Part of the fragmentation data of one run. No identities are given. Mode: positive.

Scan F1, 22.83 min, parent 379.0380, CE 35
+++ (over 30%) at m/z 309.9742, 310.9570.

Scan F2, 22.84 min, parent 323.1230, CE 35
+++ (over 30%) at m/z 306.0133.

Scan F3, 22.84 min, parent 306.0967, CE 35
+++ (over 30%) at m/z 130.1051.

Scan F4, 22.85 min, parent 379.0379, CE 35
+++ (over 30%) at m/z 310.0395, 310.9936.

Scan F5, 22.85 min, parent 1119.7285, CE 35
+++ (over 30%) at m/z 417.0519, 763.6046, 810.9794, 895.3458, 910.6736, 971.5026, 976.6868.
++ (10 to 30%) at m/z 518.8553.

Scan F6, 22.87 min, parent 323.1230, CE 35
+++ (over 30%) at m/z 306.0427.

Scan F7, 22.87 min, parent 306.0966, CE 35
+++ (over 30%) at m/z 130.0695.

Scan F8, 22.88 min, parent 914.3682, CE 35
+++ (over 30%) at m/z 608.1202, 734.1593, 752.4146, 896.2719.
++ (10 to 30%) at m/z 358.4173, 557.1969, 609.1910, 743.6082, 750.0605, 779.3485, 792.8749, 860.5728, 868.9500, 884.6356.

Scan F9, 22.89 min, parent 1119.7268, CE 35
+++ (over 30%) at m/z 563.2963, 722.6175, 899.2075, 996.1675, 1055.2174, 1101.3805.
++ (10 to 30%) at m/z 867.9492, 988.2568.

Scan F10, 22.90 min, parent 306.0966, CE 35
+++ (over 30%) at m/z 130.1232.

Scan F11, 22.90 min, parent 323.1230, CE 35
+++ (over 30%) at m/z 306.0405.

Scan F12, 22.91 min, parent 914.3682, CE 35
+++ (over 30%) at m/z 365.2988, 580.2250, 586.9062, 617.3234, 627.4016, 632.2753, 702.2391, 734.1047, 752.2664, 843.6853, 896.2625, 897.6486.
++ (10 to 30%) at m/z 569.3994, 768.1199.

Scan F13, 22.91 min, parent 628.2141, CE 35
+++ (over 30%) at m/z 415.2704, 609.2874, 610.3063.
++ (10 to 30%) at m/z 397.0793, 414.2459, 448.0745, 462.2544.
+ (up to 10%) at m/z 383.2770, 395.9252, 413.2364, 416.2816, 478.8931, 595.4612, 607.2751.

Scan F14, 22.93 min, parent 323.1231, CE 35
+++ (over 30%) at m/z 306.0151.

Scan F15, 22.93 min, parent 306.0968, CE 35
+++ (over 30%) at m/z 130.1141.

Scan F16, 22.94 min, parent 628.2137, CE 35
+++ (over 30%) at m/z 415.2430, 609.4956, 610.5152.
++ (10 to 30%) at m/z 383.0435, 397.2818, 414.3044, 416.1078, 447.9656.
+ (up to 10%) at m/z 274.9223, 375.2517, 529.1407, 530.3241, 547.2205, 596.2997.

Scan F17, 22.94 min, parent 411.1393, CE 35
+++ (over 30%) at m/z 394.0388.
+ (up to 10%) at m/z 330.1496, 376.1586.

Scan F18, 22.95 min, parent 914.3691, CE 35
+++ (over 30%) at m/z 738.3371, 752.2632, 772.5152, 784.9057, 785.5323, 852.4782, 896.3845.
++ (10 to 30%) at m/z 351.3651, 574.1940, 608.4822, 864.8117, 878.3614, 883.0574, 885.3481.

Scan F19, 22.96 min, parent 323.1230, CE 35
+++ (over 30%) at m/z 305.9733.

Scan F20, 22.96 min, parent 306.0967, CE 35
+++ (over 30%) at m/z 130.0926.

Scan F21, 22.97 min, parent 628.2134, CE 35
+++ (over 30%) at m/z 415.2292, 448.0505, 609.2471, 610.2574.
++ (10 to 30%) at m/z 414.2515, 479.0439, 595.3661.
+ (up to 10%) at m/z 305.2969, 384.3340, 397.2904, 416.1870, 450.3849, 568.0215, 607.4500.

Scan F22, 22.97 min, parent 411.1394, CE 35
+++ (over 30%) at m/z 394.0686.
+ (up to 10%) at m/z 330.1101, 348.0894, 376.0949.

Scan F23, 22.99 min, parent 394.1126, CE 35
+++ (over 30%) at m/z 330.1049, 348.0340.
++ (10 to 30%) at m/z 376.0785.
+ (up to 10%) at m/z 130.1549, 226.0970, 244.0472, 272.1392, 290.1470, 332.0836.

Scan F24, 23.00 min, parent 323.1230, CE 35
+++ (over 30%) at m/z 306.0179.

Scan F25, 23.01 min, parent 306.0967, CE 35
+++ (over 30%) at m/z 130.0831.

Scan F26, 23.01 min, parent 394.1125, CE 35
+++ (over 30%) at m/z 330.0729, 348.0348.
++ (10 to 30%) at m/z 376.0966.
+ (up to 10%) at m/z 226.0744, 272.1398, 290.1621, 332.0302, 350.1148.

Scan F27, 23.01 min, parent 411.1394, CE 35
+++ (over 30%) at m/z 394.0822.
+ (up to 10%) at m/z 330.1196, 376.0939.

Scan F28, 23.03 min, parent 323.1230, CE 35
+++ (over 30%) at m/z 306.0284.

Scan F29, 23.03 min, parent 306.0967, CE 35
+++ (over 30%) at m/z 130.0843.

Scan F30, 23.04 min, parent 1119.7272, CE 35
+++ (over 30%) at m/z 957.6487, 1054.5142, 1074.5504.
++ (10 to 30%) at m/z 656.2206, 802.7209, 894.8020.
+ (up to 10%) at m/z 947.0303.

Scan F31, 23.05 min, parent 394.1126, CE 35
+++ (over 30%) at m/z 330.1530, 348.1007.
++ (10 to 30%) at m/z 376.1271.
+ (up to 10%) at m/z 130.1529, 226.0822, 244.2950, 272.0188, 332.1876, 350.1744.

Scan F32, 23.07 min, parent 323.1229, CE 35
+++ (over 30%) at m/z 306.0097.
+ (up to 10%) at m/z 130.1416, 277.1231, 281.9167, 306.9994.

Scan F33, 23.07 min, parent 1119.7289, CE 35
+++ (over 30%) at m/z 639.7274, 878.5704, 958.4900, 973.0594, 990.2721, 991.2441, 995.6257, 1072.3389.
++ (10 to 30%) at m/z 992.5245, 1068.9739, 1082.9673.
+ (up to 10%) at m/z 640.4416, 731.1721.

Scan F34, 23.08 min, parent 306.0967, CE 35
+++ (over 30%) at m/z 130.1284.
+ (up to 10%) at m/z 265.1035.

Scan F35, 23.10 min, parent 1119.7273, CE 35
+++ (over 30%) at m/z 470.0849, 781.3280, 894.7301, 1021.7219.
++ (10 to 30%) at m/z 742.1554, 939.4972.

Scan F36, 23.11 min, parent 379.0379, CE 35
+++ (over 30%) at m/z 309.9785, 310.9375.

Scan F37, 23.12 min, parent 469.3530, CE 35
+++ (over 30%) at m/z 339.8991, 412.9300, 451.0234, 462.0370.
++ (10 to 30%) at m/z 306.2729, 322.7888, 349.2026, 352.2581, 378.6938, 420.1761, 428.0802, 433.1956, 457.0856, 459.4838.

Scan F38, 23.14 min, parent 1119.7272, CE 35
+++ (over 30%) at m/z 602.7651, 641.2739, 650.4226, 770.3486, 810.8428, 934.8767, 945.1135, 957.3658, 976.9414.
++ (10 to 30%) at m/z 666.9694, 691.2984, 1000.5168, 1101.7946.

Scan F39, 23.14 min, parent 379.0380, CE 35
+++ (over 30%) at m/z 309.9990, 310.9543.

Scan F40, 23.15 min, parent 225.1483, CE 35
+++ (over 30%) at m/z 207.1050, 209.1335.
++ (10 to 30%) at m/z 184.0163.
+ (up to 10%) at m/z 105.0806, 147.1680, 165.1293, 183.1622, 187.0133, 189.1449, 190.0263, 193.2125, 197.0876, 204.9209, 211.0744.

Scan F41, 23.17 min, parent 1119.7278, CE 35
+++ (over 30%) at m/z 786.2883, 927.4392, 1026.7491.
++ (10 to 30%) at m/z 549.0417, 757.9985, 857.6248, 945.1329, 956.9955.
+ (up to 10%) at m/z 363.1096, 649.3889, 939.6102, 1090.9415.

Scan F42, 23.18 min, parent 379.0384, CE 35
+++ (over 30%) at m/z 310.0538, 310.9723.

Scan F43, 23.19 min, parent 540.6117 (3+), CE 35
+++ (over 30%) at m/z 425.3343, 433.4761, 451.8726, 491.0971, 510.0741, 524.7448, 718.0583, 736.4236, 809.2651.
++ (10 to 30%) at m/z 310.0372, 385.4730, 441.2310, 522.3500, 559.4302.

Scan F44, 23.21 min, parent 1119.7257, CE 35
+++ (over 30%) at m/z 592.1040, 764.3085, 846.8105, 938.9995, 1070.5573, 1083.0414, 1091.0828, 1097.0911, 1105.0015.
++ (10 to 30%) at m/z 786.3183, 894.4037, 971.9476, 1101.4128.

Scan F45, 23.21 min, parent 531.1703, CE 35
+++ (over 30%) at m/z 207.0789, 351.0160, 369.0175.
++ (10 to 30%) at m/z 175.0596.
+ (up to 10%) at m/z 225.1361, 291.0622, 333.0667.

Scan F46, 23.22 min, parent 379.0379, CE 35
+++ (over 30%) at m/z 310.0687, 310.9682.

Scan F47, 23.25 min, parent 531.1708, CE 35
+++ (over 30%) at m/z 207.0709, 351.0135, 369.0819.
++ (10 to 30%) at m/z 175.0875.
+ (up to 10%) at m/z 225.1393, 291.0694.

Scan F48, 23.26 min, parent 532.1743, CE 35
+++ (over 30%) at m/z 207.0872, 208.1566, 352.0283, 368.9998, 370.0485.
++ (10 to 30%) at m/z 350.9979.
+ (up to 10%) at m/z 175.1337, 176.1731, 225.2092, 226.0796, 236.2502, 291.3168, 292.1906, 334.3214.

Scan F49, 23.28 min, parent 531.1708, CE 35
+++ (over 30%) at m/z 207.0723, 351.0661, 368.9500.
++ (10 to 30%) at m/z 175.1199.
+ (up to 10%) at m/z 225.1541, 291.0287, 333.1820.

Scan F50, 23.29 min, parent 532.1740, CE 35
+++ (over 30%) at m/z 207.0627, 208.1676, 369.0590, 370.0966.
++ (10 to 30%) at m/z 351.2531, 352.1702.
+ (up to 10%) at m/z 175.1298, 176.1398, 225.1750, 226.1687, 291.1623, 292.1722, 333.9744.

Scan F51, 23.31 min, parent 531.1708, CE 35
+++ (over 30%) at m/z 207.1003, 351.0304, 369.0402.
++ (10 to 30%) at m/z 175.1263.
+ (up to 10%) at m/z 225.1692, 291.1389, 333.0526.

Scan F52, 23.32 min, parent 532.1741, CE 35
+++ (over 30%) at m/z 207.0807, 208.0694, 352.1509, 369.0009, 369.9903.
++ (10 to 30%) at m/z 175.0670, 351.1877.
+ (up to 10%) at m/z 176.0590, 225.0553, 226.1524, 264.2179, 291.2511, 292.2351, 334.2939.

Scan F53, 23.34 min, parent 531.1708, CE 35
+++ (over 30%) at m/z 207.0533, 351.0389, 368.9744.
++ (10 to 30%) at m/z 175.1213.
+ (up to 10%) at m/z 225.0379, 291.0508.

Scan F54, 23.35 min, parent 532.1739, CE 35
+++ (over 30%) at m/z 207.0560, 208.1302, 352.0546, 368.9926, 370.0112.
++ (10 to 30%) at m/z 351.0302.
+ (up to 10%) at m/z 175.1310, 176.0908, 225.0464, 226.0681, 291.0260, 292.1051, 334.1396.

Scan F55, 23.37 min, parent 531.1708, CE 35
+++ (over 30%) at m/z 207.1105, 351.0409, 369.0229.
++ (10 to 30%) at m/z 175.1562.
+ (up to 10%) at m/z 225.0728, 263.1843, 291.1642, 333.0809.

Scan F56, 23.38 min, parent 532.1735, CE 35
+++ (over 30%) at m/z 207.1398, 208.1887, 352.0469, 369.1448, 370.0920.
++ (10 to 30%) at m/z 351.0842.
+ (up to 10%) at m/z 175.1721, 176.2113, 224.9676, 226.1680, 291.2397, 292.0766, 333.1709, 514.2259.

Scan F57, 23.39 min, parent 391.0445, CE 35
+++ (over 30%) at m/z 130.1511, 149.0614, 162.1021, 310.9077, 373.9980.
++ (10 to 30%) at m/z 245.1718.
+ (up to 10%) at m/z 167.0624, 182.1140, 231.1312, 279.1854, 307.8150, 308.9967, 310.1509, 332.0586.

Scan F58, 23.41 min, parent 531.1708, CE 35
+++ (over 30%) at m/z 207.1401, 351.2018, 368.9828.
++ (10 to 30%) at m/z 175.1263.
+ (up to 10%) at m/z 225.0047, 263.1077, 291.1145.

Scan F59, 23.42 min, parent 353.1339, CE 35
+++ (over 30%) at m/z 129.0668, 336.0983.
++ (10 to 30%) at m/z 147.1491, 308.0533, 335.2346.
+ (up to 10%) at m/z 130.1727, 160.1363, 163.2125, 189.1774, 207.1598, 307.2164, 316.9584, 318.1123, 334.2464.

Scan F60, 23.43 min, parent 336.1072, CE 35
+++ (over 30%) at m/z 160.0885.
+ (up to 10%) at m/z 130.1257, 132.1173, 161.1378, 295.0759, 318.1726.

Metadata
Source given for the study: Brassica oleracea var. capitata
Acquired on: LTQ-FT (Thermo Fisher Scientific)
Sample: cultivar: Kanroku; organism: Brassica oleracea var. capitata; tissue: leaf
Study: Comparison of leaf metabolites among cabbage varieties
